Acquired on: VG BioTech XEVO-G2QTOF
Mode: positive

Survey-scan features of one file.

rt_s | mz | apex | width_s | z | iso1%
185 | 708.165 | 5.1e2 | 1 | - | -
185 | 358.106 | 4.0e2 | 1 | - | -
185 | 551.617 | 3.5e2 | 1 | - | -
185 | 763.091 | 6.1e2 | 1 | - | -
185 | 735.159 | 5.7e2 | 1 | - | -
185 | 1118.207 | 4.4e2 | 4 | 1 | 48
186 | 708.183 | 9.1e2 | 1 | - | -
186 | 731.191 | 4.2e2 | 1 | - | -
186 | 394.070 | 4.9e2 | 1 | - | -
186 | 601.076 | 4.4e2 | 2 | - | -
186 | 517.132 | 4.0e2 | 1 | - | -
186 | 551.628 | 4.3e2 | 1 | - | -
186 | 377.086 | 4.3e2 | 1 | - | -
186 | 354.088 | 6.3e2 | 3 | - | -
186 | 401.166 | 8.3e2 | 1 | - | -
186 | 709.210 | 4.9e2 | 1 | - | -
186 | 913.720 | 5.9e2 | 1 | - | -
186 | 358.112 | 4.7e2 | 2 | - | -
186 | 736.671 | 7.2e2 | 2 | - | -
186 | 558.127 | 5.1e2 | 1 | - | -
186 | 708.198 | 4.2e2 | 1 | - | -
186 | 728.689 | 3.9e2 | 1 | - | -
186 | 394.055 | 7.7e2 | 2 | - | -
186 | 190.044 | 7.0e2 | 1 | - | -
186 | 913.195 | 6.4e2 | 1 | 1 | 62
187 | 707.163 | 6.1e2 | 2 | - | -
187 | 736.141 | 5.7e2 | 1 | - | -
187 | 728.152 | 5.6e2 | 1 | - | -
187 | 543.136 | 8.4e2 | 2 | - | -
187 | 139.039 | 3.6e2 | 3 | - | -
187 | 762.105 | 5.4e2 | 3 | - | -
187 | 179.034 | 8.1e2 | 7 | - | -
187 | 558.611 | 7.2e2 | 3 | - | -
187 | 1116.236 | 4.9e2 | 1 | - | -
187 | 354.081 | 4.6e2 | 3 | - | -
187 | 728.186 | 4.5e2 | 3 | - | -
187 | 401.162 | 1.0e3 | 1 | - | -
187 | 1116.206 | 9.5e2 | 3 | - | -
187 | 728.169 | 7.3e2 | 2 | - | -
187 | 270.006 | 5.1e2 | 2 | - | -
187 | 377.081 | 4.4e2 | 3 | - | -
187 | 461.229 | 4.4e2 | 1 | - | -
187 | 551.621 | 4.0e2 | 3 | 2 | 51
187 | 561.108 | 7.3e2 | 4 | - | -
187 | 747.141 | 4.1e2 | 1 | - | -
187 | 558.116 | 7.9e2 | 1 | - | -
187 | 693.202 | 3.6e2 | 0 | - | -
187 | 551.125 | 8.1e2 | 4 | 2 | 42
187 | 763.116 | 8.0e2 | 2 | - | -
187 | 219.150 | 4.7e2 | 1 | - | -
187 | 163.009 | 3.5e2 | 3 | - | -
187 | 551.116 | 4.6e2 | 3 | - | -
188 | 344.121 | 5.2e2 | 3 | - | -
188 | 1117.176 | 4.3e2 | 2 | - | -
188 | 1116.214 | 8.1e2 | 2 | - | -
189 | 372.164 | 4.1e2 | 3 | 1 | 23
189 | 395.053 | 3.4e2 | 2 | - | -
189 | 394.066 | 4.5e2 | 2 | - | -
189 | 454.015 | 3.9e2 | 2 | 1 | 28
189 | 365.057 | 7.8e2 | 1 | - | -
189 | 611.158 | 6.2e2 | 2 | - | -
189 | 219.149 | 5.3e2 | 1 | - | -
190 | 710.204 | 4.6e2 | 1 | - | -
190 | 611.170 | 5.1e2 | 1 | - | -
190 | 133.069 | 3.5e2 | 1 | - | -
190 | 337.095 | 3.8e2 | 2 | - | -
190 | 454.024 | 3.4e2 | 1 | - | -
191 | 148.045 | 4.7e2 | 1 | - | -
191 | 709.189 | 9.1e2 | 2 | - | -
191 | 693.206 | 3.5e2 | 2 | - | -
191 | 709.217 | 6.9e2 | 2 | - | -
191 | 148.053 | 3.4e2 | 1 | - | -
191 | 182.987 | 3.7e2 | 1 | - | -
191 | 559.118 | 3.8e2 | 1 | - | -
191 | 710.193 | 3.8e2 | 1 | - | -
191 | 454.018 | 3.9e2 | 2 | - | -
191 | 365.063 | 7.0e2 | 1 | - | -
191 | 325.077 | 3.9e2 | 1 | - | -
192 | 693.193 | 3.4e2 | 1 | - | -
192 | 181.046 | 4.5e2 | 1 | - | -
193 | 130.966 | 4.6e2 | 2 | - | -
193 | 354.090 | 3.9e2 | 1 | - | -
193 | 127.075 | 4.9e2 | 1 | - | -
194 | 110.019 | 4.8e2 | 2 | - | -
194 | 238.055 | 3.5e2 | 1 | - | -
194 | 147.045 | 3.9e2 | 1 | - | -
195 | 356.102 | 6.4e2 | 1 | - | -
196 | 127.076 | 4.0e2 | 3 | - | -
196 | 111.020 | 3.9e2 | 2 | - | -
196 | 295.106 | 4.2e2 | 1 | - | -
196 | 456.064 | 4.4e2 | 1 | - | -
196 | 517.131 | 3.8e2 | 2 | - | -
196 | 709.197 | 8.3e2 | 3 | - | -
196 | 456.071 | 6.0e2 | 1 | - | -
197 | 448.216 | 9.2e2 | 1 | - | -
197 | 354.092 | 3.5e2 | 2 | - | -
197 | 356.103 | 5.9e2 | 1 | - | -
197 | 295.101 | 5.2e2 | 1 | - | -
197 | 448.222 | 4.8e2 | 1 | - | -
197 | 130.966 | 4.3e2 | 3 | - | -
197 | 423.184 | 7.8e2 | 2 | - | -
197 | 128.950 | 3.5e2 | 2 | - | -
198 | 448.212 | 4.5e2 | 1 | - | -
198 | 393.062 | 3.6e2 | 1 | - | -
198 | 595.171 | 9.6e2 | 1 | - | -
198 | 707.181 | 3.7e2 | 2 | - | -
199 | 356.107 | 3.8e2 | 1 | - | -
199 | 709.189 | 5.1e2 | 2 | - | -
199 | 746.184 | 4.9e2 | 1 | - | -
199 | 111.020 | 4.0e2 | 2 | - | -
199 | 595.148 | 5.9e2 | 1 | - | -
199 | 365.067 | 5.2e2 | 1 | - | -
199 | 186.956 | 3.5e2 | 1 | - | -
200 | 469.141 | 7.6e2 | 1 | - | -
200 | 478.657 | 4.4e2 | 3 | - | -
200 | 709.218 | 3.4e2 | 1 | - | -
200 | 469.649 | 4.6e2 | 3 | 2 | 56
200 | 408.635 | 5.5e2 | 1 | - | -
200 | 131.049 | 4.3e2 | 2 | - | -
200 | 127.076 | 3.7e2 | 1 | - | -
200 | 399.632 | 5.8e2 | 2 | - | -
200 | 110.019 | 5.7e2 | 2 | - | -
200 | 225.078 | 3.8e2 | 2 | - | -
201 | 291.172 | 3.7e2 | 3 | - | -
201 | 147.047 | 6.7e2 | 2 | - | -
201 | 478.155 | 9.2e2 | 1 | 1 | 31
201 | 395.082 | 6.5e2 | 2 | - | -
201 | 595.171 | 6.2e2 | 1 | - | -
201 | 409.143 | 4.2e2 | 1 | - | -
201 | 256.154 | 6.9e2 | 2 | 1 | 16
201 | 746.165 | 4.5e2 | 2 | - | -
201 | 470.143 | 4.8e2 | 1 | - | -
201 | 707.170 | 3.8e2 | 1 | - | -
201 | 399.624 | 3.9e2 | 1 | - | -
202 | 408.629 | 4.8e2 | 2 | - | -
202 | 746.185 | 9.2e2 | 1 | - | -
202 | 478.149 | 6.4e2 | 1 | - | -
202 | 158.957 | 6.1e2 | 1 | - | -
202 | 158.965 | 4.4e2 | 1 | - | -
202 | 709.205 | 6.7e2 | 1 | - | -
202 | 394.072 | 3.8e2 | 1 | - | -
202 | 212.164 | 4.3e2 | 2 | - | -
203 | 256.151 | 5.3e2 | 1 | - | -
203 | 374.074 | 4.0e2 | 2 | - | -
203 | 517.133 | 3.9e2 | 1 | - | -
203 | 747.172 | 3.9e2 | 2 | - | -
203 | 171.100 | 3.5e2 | 2 | - | -
203 | 470.151 | 6.1e2 | 5 | - | -
203 | 408.015 | 5.1e2 | 1 | - | -
203 | 543.137 | 4.5e2 | 1 | - | -
203 | 601.093 | 4.3e2 | 1 | - | -
203 | 1118.213 | 4.4e2 | 1 | - | -
203 | 746.179 | 4.2e2 | 2 | - | -
203 | 710.210 | 4.0e2 | 1 | - | -
203 | 408.009 | 3.3e2 | 2 | - | -
203 | 551.126 | 9.5e2 | 3 | 2 | 50
203 | 1116.194 | 7.8e2 | 3 | 1 | 41
203 | 707.187 | 4.4e2 | 1 | - | -
203 | 736.660 | 3.8e2 | 2 | 1 | 28
203 | 371.116 | 3.8e2 | 1 | - | -
203 | 515.121 | 3.7e2 | 1 | - | -
203 | 517.139 | 3.3e2 | 1 | - | -
203 | 135.040 | 3.5e2 | 1 | - | -
203 | 647.705 | 3.4e2 | 1 | - | -
203 | 709.178 | 5.2e2 | 2 | - | -
203 | 470.663 | 4.0e2 | 1 | - | -
203 | 550.120 | 3.5e2 | 1 | - | -
203 | 175.060 | 9.4e2 | 3 | - | -
203 | 111.044 | 5.2e2 | 4 | - | -
203 | 515.129 | 4.2e2 | 2 | - | -
203 | 399.142 | 3.9e2 | 2 | - | -
203 | 560.092 | 3.9e2 | 0 | - | -
204 | 394.060 | 8.4e2 | 3 | - | -
204 | 1117.207 | 6.4e2 | 3 | - | -
204 | 558.107 | 5.6e2 | 1 | - | -
204 | 288.017 | 5.1e2 | 3 | - | -
204 | 1116.172 | 4.9e2 | 1 | - | -
204 | 1114.178 | 4.0e2 | 3 | - | -
204 | 139.039 | 8.4e2 | 3 | - | -
204 | 736.153 | 5.6e2 | 1 | - | -
204 | 147.064 | 5.2e2 | 3 | - | -
204 | 728.166 | 4.0e2 | 1 | 2 | 64
204 | 374.079 | 3.4e2 | 1 | - | -
204 | 1115.218 | 5.4e2 | 1 | - | -
204 | 543.130 | 4.2e2 | 1 | 2 | 76
204 | 1118.214 | 3.3e2 | 1 | - | -
204 | 761.106 | 9.6e2 | 1 | - | -
204 | 1115.197 | 5.8e2 | 1 | - | -
204 | 337.096 | 4.7e2 | 1 | - | -
204 | 450.045 | 4.6e2 | 1 | - | -
204 | 551.136 | 4.5e2 | 1 | - | -
204 | 371.110 | 4.4e2 | 1 | - | -
204 | 707.179 | 9.1e2 | 1 | 1 | 24
204 | 1117.221 | 6.9e2 | 1 | - | -
204 | 449.052 | 4.4e2 | 1 | - | -
204 | 129.054 | 7.9e2 | 2 | - | -
204 | 761.094 | 6.8e2 | 1 | - | -
205 | 392.047 | 5.2e2 | 3 | - | -
205 | 372.120 | 4.7e2 | 1 | - | -
205 | 408.016 | 4.0e2 | 1 | - | -
205 | 375.071 | 3.9e2 | 2 | - | -
205 | 374.072 | 3.5e2 | 1 | - | -
205 | 371.123 | 5.0e2 | 1 | - | -
205 | 550.116 | 3.3e2 | 1 | - | -
205 | 760.081 | 5.1e2 | 1 | - | -
205 | 762.093 | 5.6e2 | 2 | - | -
205 | 392.060 | 3.5e2 | 1 | - | -
205 | 601.084 | 5.1e2 | 1 | - | -
205 | 709.207 | 5.1e2 | 2 | - | -
205 | 372.133 | 5.1e2 | 1 | - | -
205 | 158.963 | 4.8e2 | 1 | - | -
205 | 394.054 | 4.1e2 | 1 | - | -
205 | 760.102 | 6.6e2 | 1 | 1 | 72
205 | 399.148 | 4.4e2 | 1 | - | -
206 | 762.111 | 7.6e2 | 1 | - | -
206 | 730.179 | 5.6e2 | 2 | - | -
206 | 377.082 | 3.9e2 | 1 | - | -
206 | 323.128 | 5.9e2 | 1 | - | -
206 | 175.060 | 3.4e2 | 1 | - | -
206 | 175.074 | 8.3e2 | 2 | - | -
206 | 342.140 | 4.2e2 | 1 | - | -
206 | 235.097 | 4.2e2 | 3 | - | -
206 | 478.150 | 6.8e2 | 3 | 2 | 72
206 | 137.059 | 3.8e2 | 2 | - | -
206 | 700.284 | 3.4e2 | 2 | - | -
207 | 110.018 | 3.4e2 | 1 | - | -
207 | 195.064 | 9.5e2 | 3 | - | -
207 | 709.198 | 5.0e2 | 2 | - | -
207 | 323.125 | 4.8e2 | 2 | - | -
207 | 707.185 | 3.9e2 | 1 | - | -
207 | 517.126 | 3.6e2 | 1 | - | -
207 | 225.149 | 8.0e2 | 2 | - | -
207 | 130.966 | 3.9e2 | 1 | - | -
207 | 730.167 | 3.4e2 | 2 | - | -
207 | 163.110 | 4.5e2 | 1 | - | -
208 | 140.109 | 4.4e2 | 1 | - | -
208 | 387.199 | 6.9e2 | 2 | - | -
208 | 242.166 | 5.9e2 | 2 | - | -
208 | 140.106 | 5.0e2 | 2 | - | -
208 | 209.149 | 4.3e2 | 2 | - | -
208 | 163.112 | 7.3e2 | 2 | - | -
208 | 149.092 | 7.1e2 | 1 | - | -
208 | 425.169 | 4.8e2 | 1 | - | -
208 | 421.150 | 3.6e2 | 1 | - | -
208 | 95.085 | 3.4e2 | 2 | - | -
208 | 353.093 | 3.4e2 | 1 | - | -
208 | 425.152 | 8.9e2 | 1 | - | -
209 | 161.132 | 6.0e2 | 3 | - | -
209 | 130.964 | 4.5e2 | 1 | - | -
209 | 432.255 | 4.3e2 | 1 | - | -
209 | 225.151 | 7.0e2 | 1 | - | -
209 | 135.117 | 6.1e2 | 2 | - | -
209 | 111.019 | 3.8e2 | 1 | - | -
209 | 209.153 | 4.9e2 | 1 | - | -
209 | 149.100 | 4.3e2 | 1 | - | -
209 | 111.022 | 4.1e2 | 1 | - | -
210 | 595.178 | 5.0e2 | 1 | - | -
210 | 425.166 | 4.8e2 | 1 | - | -
210 | 387.205 | 3.4e2 | 1 | - | -
210 | 208.140 | 5.5e2 | 1 | - | -
210 | 179.033 | 3.6e2 | 2 | - | -
210 | 384.169 | 3.8e2 | 2 | - | -
211 | 165.054 | 6.5e2 | 2 | - | -
211 | 378.066 | 3.4e2 | 1 | - | -
212 | 207.140 | 4.2e2 | 1 | - | -
212 | 438.026 | 3.9e2 | 1 | - | -
212 | 179.037 | 3.9e2 | 1 | - | -
212 | 709.201 | 3.8e2 | 2 | 1 | 50
212 | 433.109 | 7.9e2 | 2 | - | -
212 | 451.123 | 4.9e2 | 2 | 1 | 27
212 | 197.117 | 8.3e2 | 3 | - | -
213 | 377.077 | 5.3e2 | 1 | - | -
213 | 337.093 | 4.2e2 | 1 | - | -
214 | 339.113 | 8.8e2 | 1 | - | -
214 | 339.104 | 7.6e2 | 1 | - | -
215 | 110.022 | 3.7e2 | 1 | - | -
215 | 355.102 | 8.5e2 | 1 | - | -
215 | 137.059 | 3.7e2 | 3 | - | -
216 | 130.966 | 6.1e2 | 5 | - | -
216 | 325.143 | 4.4e2 | 2 | - | -
216 | 236.187 | 5.2e2 | 1 | - | -
216 | 665.251 | 7.9e2 | 3 | - | -
217 | 169.977 | 4.0e2 | 2 | - | -
217 | 186.956 | 4.3e2 | 6 | - | -
217 | 666.247 | 3.5e2 | 2 | - | -
217 | 240.162 | 8.3e2 | 1 | - | -
217 | 449.111 | 4.0e2 | 1 | - | -
218 | 355.103 | 8.3e2 | 5 | - | -
218 | 128.950 | 4.2e2 | 4 | - | -
218 | 493.586 | 4.9e2 | 3 | - | -
219 | 666.232 | 3.6e2 | 2 | - | -
220 | 158.966 | 6.7e2 | 2 | - | -
220 | 935.281 | 3.4e2 | 2 | - | -
221 | 636.233 | 3.7e2 | 1 | - | -
221 | 935.233 | 9.6e2 | 4 | - | -
221 | 178.059 | 5.6e2 | 1 | - | -
221 | 465.102 | 7.2e2 | 1 | - | -
221 | 625.164 | 5.6e2 | 1 | - | -
221 | 636.249 | 4.0e2 | 1 | - | -
221 | 178.063 | 4.4e2 | 1 | - | -
221 | 625.155 | 3.5e2 | 1 | 1 | 54
222 | 407.075 | 4.4e2 | 1 | - | -
222 | 207.137 | 3.5e2 | 2 | - | -
222 | 407.082 | 3.4e2 | 2 | - | -
222 | 625.163 | 3.6e2 | 1 | - | -
222 | 355.105 | 4.0e2 | 1 | - | -
222 | 219.149 | 9.0e2 | 3 | - | -
223 | 935.263 | 5.1e2 | 1 | - | -
223 | 914.236 | 3.4e2 | 1 | - | -
224 | 242.174 | 9.5e2 | 1 | - | -
224 | 816.269 | 3.4e2 | 1 | - | -
224 | 526.610 | 3.9e2 | 1 | - | -
224 | 242.176 | 9.5e2 | 3 | - | -
224 | 112.018 | 3.3e2 | 1 | - | -
224 | 355.104 | 5.2e2 | 2 | - | -
225 | 705.246 | 5.2e2 | 1 | - | -
225 | 110.017 | 4.0e2 | 1 | - | -
225 | 934.270 | 6.5e2 | 1 | - | -
225 | 612.180 | 3.4e2 | 1 | - | -
225 | 612.169 | 7.1e2 | 2 | - | -
226 | 705.232 | 4.6e2 | 1 | - | -
226 | 440.248 | 3.7e2 | 1 | - | -
226 | 186.956 | 4.1e2 | 1 | - | -
226 | 130.966 | 3.7e2 | 1 | - | -
226 | 934.216 | 5.2e2 | 1 | - | -
227 | 384.174 | 4.0e2 | 1 | - | -
227 | 611.141 | 3.8e2 | 1 | - | -
227 | 355.107 | 4.2e2 | 2 | - | -
228 | 361.088 | 4.4e2 | 1 | - | -
228 | 340.103 | 4.8e2 | 1 | - | -
228 | 919.247 | 3.6e2 | 1 | - | -
228 | 384.156 | 4.2e2 | 1 | - | -
228 | 517.135 | 4.0e2 | 1 | - | -
228 | 149.048 | 4.4e2 | 2 | - | -
228 | 412.218 | 4.1e2 | 1 | - | -
228 | 384.165 | 3.8e2 | 2 | - | -
228 | 361.084 | 3.7e2 | 1 | - | -
228 | 197.115 | 5.6e2 | 1 | - | -
229 | 226.171 | 4.9e2 | 2 | - | -
229 | 130.966 | 4.6e2 | 2 | - | -
229 | 917.235 | 5.7e2 | 1 | - | -
230 | 517.142 | 4.5e2 | 2 | - | -
230 | 325.071 | 4.4e2 | 4 | - | -
230 | 620.260 | 6.4e2 | 1 | 1 | 41
230 | 283.059 | 5.0e2 | 1 | - | -
230 | 186.956 | 3.3e2 | 1 | - | -
230 | 932.246 | 8.6e2 | 1 | - | -
230 | 933.245 | 8.4e2 | 1 | - | -
230 | 377.061 | 8.3e2 | 1 | - | -
230 | 197.116 | 5.5e2 | 1 | - | -
230 | 355.101 | 4.5e2 | 1 | - | -
230 | 225.147 | 5.8e2 | 2 | - | -
231 | 620.248 | 5.6e2 | 1 | - | -
231 | 130.966 | 4.9e2 | 5 | - | -
231 | 517.128 | 4.0e2 | 3 | - | -
231 | 622.266 | 5.9e2 | 2 | 1 | 41
231 | 128.951 | 4.1e2 | 2 | - | -
231 | 355.109 | 4.5e2 | 1 | - | -
231 | 916.274 | 7.3e2 | 2 | - | -
231 | 620.259 | 3.5e2 | 0 | - | -
232 | 355.102 | 5.3e2 | 4 | - | -
232 | 622.277 | 3.7e2 | 2 | - | -
232 | 225.150 | 6.8e2 | 1 | - | -
232 | 110.019 | 4.3e2 | 2 | - | -
232 | 932.240 | 8.4e2 | 1 | - | -
232 | 916.226 | 4.8e2 | 1 | - | -
232 | 607.157 | 4.4e2 | 1 | 1 | 39
233 | 607.147 | 4.8e2 | 0 | - | -
233 | 916.263 | 5.5e2 | 1 | - | -
233 | 128.947 | 3.5e2 | 0 | - | -
233 | 147.044 | 1.0e3 | 2 | - | -
233 | 111.019 | 5.9e2 | 5 | - | -
233 | 186.956 | 3.9e2 | 5 | - | -
233 | 632.221 | 3.7e2 | 1 | 1 | 47
233 | 630.202 | 3.4e2 | 2 | - | -
233 | 207.141 | 4.2e2 | 2 | - | -
234 | 650.232 | 7.1e2 | 1 | - | -
234 | 182.083 | 3.9e2 | 1 | - | -
234 | 932.249 | 5.7e2 | 1 | - | -
234 | 563.159 | 3.5e2 | 2 | - | -
234 | 304.053 | 6.3e2 | 1 | - | -
235 | 613.169 | 5.5e2 | 1 | - | -
235 | 178.056 | 4.3e2 | 3 | - | -
235 | 314.139 | 6.3e2 | 4 | - | -
235 | 613.158 | 4.5e2 | 2 | - | -
235 | 465.195 | 3.4e2 | 1 | - | -
235 | 343.082 | 8.2e2 | 3 | - | -
235 | 581.169 | 4.2e2 | 1 | 1 | 32
235 | 916.235 | 3.6e2 | 1 | - | -
236 | 511.199 | 3.6e2 | 2 | - | -
236 | 627.156 | 6.9e2 | 2 | - | -
236 | 466.107 | 3.9e2 | 2 | - | -
236 | 110.019 | 6.3e2 | 2 | - | -
236 | 483.201 | 3.9e2 | 3 | - | -
236 | 449.113 | 4.0e2 | 2 | - | -
236 | 370.246 | 6.7e2 | 2 | - | -
236 | 628.186 | 4.5e2 | 1 | - | -
236 | 169.976 | 3.6e2 | 1 | - | -
237 | 209.156 | 4.9e2 | 1 | - | -
237 | 191.143 | 5.0e2 | 3 | - | -
